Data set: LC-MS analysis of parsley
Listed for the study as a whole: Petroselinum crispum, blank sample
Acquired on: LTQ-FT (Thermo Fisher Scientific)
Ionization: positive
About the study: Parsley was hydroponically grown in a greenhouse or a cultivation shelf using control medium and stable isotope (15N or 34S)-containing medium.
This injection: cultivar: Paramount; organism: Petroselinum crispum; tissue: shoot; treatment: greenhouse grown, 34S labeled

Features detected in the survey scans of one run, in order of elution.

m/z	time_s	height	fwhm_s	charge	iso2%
677.3798	5901	2.9e4	24	1	-
796.5229	5903	6.0e4	24	1	12
409.2743	5916	3.1e4	29	1	-
633.3534	5922	3.4e4	22	1	12
506.2548	5934	3.2e4	20	1	-
627.2832	5943	3.4e4	21	1	12
589.3268	5945	4.2e4	21	1	10
618.4248	5951	3.7e4	41	1	-
617.4214	5959	1.0e5	41	-	-
583.2566	5961	8.0e4	22	1	13
545.3007	5963	8.8e4	20	1	7
938.5667	5963	6.9e4	22	1	18
567.2827	5963	5.2e4	22	1	12
794.5074	5963	5.0e4	18	1	9
576.3430	5963	3.8e4	18	1	10
365.1995	5963	3.1e4	22	-	-
590.3590	5963	2.6e4	20	1	13
665.4281	5968	2.4e4	35	1	-
519.2963	5971	2.8e4	30	-	-
633.4168	5973	7.0e4	41	1	10
518.2885	5981	4.8e4	24	-	-
523.2561	5983	1.2e5	20	1	8
532.3165	5983	6.7e4	20	1	9
321.1732	5983	5.3e4	20	1	-
581.4003	5983	3.6e4	57	-	-
501.2741	5986	1.2e5	20	1	7
539.2302	5986	9.3e4	20	1	13
546.3322	5986	4.8e4	24	1	12
277.1468	6002	4.9e4	20	1	-
367.1972	6004	3.7e4	18	-	-
457.2475	6006	1.1e5	18	1	9
479.2297	6006	9.7e4	18	1	9
495.2036	6006	8.0e4	16	1	13
502.3057	6006	7.3e4	18	1	12
488.2902	6006	7.3e4	18	1	11
475.2728	6006	7.1e4	16	-	-
650.0183	6006	2.5e4	12	-	-
323.1705	6006	2.5e4	10	-	-
566.3126	6008	7.5e4	14	1	8
938.5668	6008	5.7e4	22	1	-
712.4652	6008	3.6e4	18	1	-
799.4635	6008	2.2e4	10	1	-
583.4161	6010	3.7e4	16	1	-
581.6320	6010	3.1e4	10	-	-
815.4374	6010	3.1e4	12	1	-
552.5486	6010	2.7e4	20	-	-
777.4813	6010	2.7e4	12	1	-
613.9447	6010	2.6e4	22	-	-
643.5894	6010	2.3e4	55	1	-
323.1708	6012	7.3e4	12	1	-
581.6265	6012	3.9e4	12	-	-
526.2342	6012	3.8e4	14	-	-
613.9388	6012	3.3e4	34	-	-
480.4799	6012	2.9e4	20	-	-
600.4210	6012	2.7e4	14	-	-
435.2033	6014	7.6e4	12	1	-
451.1772	6014	7.3e4	10	1	10
458.2793	6014	5.5e4	12	1	-
444.2635	6014	4.7e4	12	-	-
526.2485	6014	2.7e4	12	-	-
581.6421	6014	2.7e4	14	-	-
650.0629	6014	2.3e4	22	-	-
581.6323	6018	4.3e4	10	-	-
526.2400	6018	4.0e4	10	-	-
650.0523	6018	3.7e4	20	-	-
690.6803	6018	2.8e4	34	-	-
736.7245	6018	2.6e4	26	-	-
784.5890	6018	2.3e4	88	-	-
386.2213	6024	5.6e4	14	1	-
1016.6089	6024	2.5e4	12	1	-
761.5810	6026	5.7e4	78	-	-
619.4316	6028	3.5e4	14	1	-
618.4295	6030	8.7e4	14	1	19
491.3166	6030	3.1e4	34	1	-
866.5503	6034	3.8e4	20	-	-
526.2396	6034	2.5e4	10	-	-
581.6320	6034	2.5e4	10	-	-
972.5810	6036	9.1e4	12	1	21
691.4435	6038	1.1e5	22	1	10
747.4106	6038	6.8e4	20	1	-
731.4369	6038	3.9e4	18	1	11
673.4329	6040	7.0e4	20	1	9
581.6054	6040	3.9e4	36	-	-
529.3900	6040	3.9e4	20	1	-
526.2166	6040	3.6e4	36	-	-
1467.0245	6040	3.6e4	22	1	45
613.9165	6040	3.2e4	40	-	-
818.5440	6042	3.0e4	14	1	-
815.4371	6042	2.6e4	12	1	-
777.4808	6042	2.5e4	10	1	-
650.0296	6044	3.4e4	61	-	-
480.4606	6044	2.7e4	44	-	-
799.4628	6044	2.4e4	14	1	-
756.4931	6046	2.4e4	24	1	-
581.6194	6048	3.0e4	33	-	-
949.4845	6048	2.5e4	12	1	-
391.2848	6052	6.6e4	28	1	-
690.6553	6052	2.6e4	49	-	-
721.4543	6058	4.1e4	16	1	-
581.6116	6058	3.8e4	52	-	-
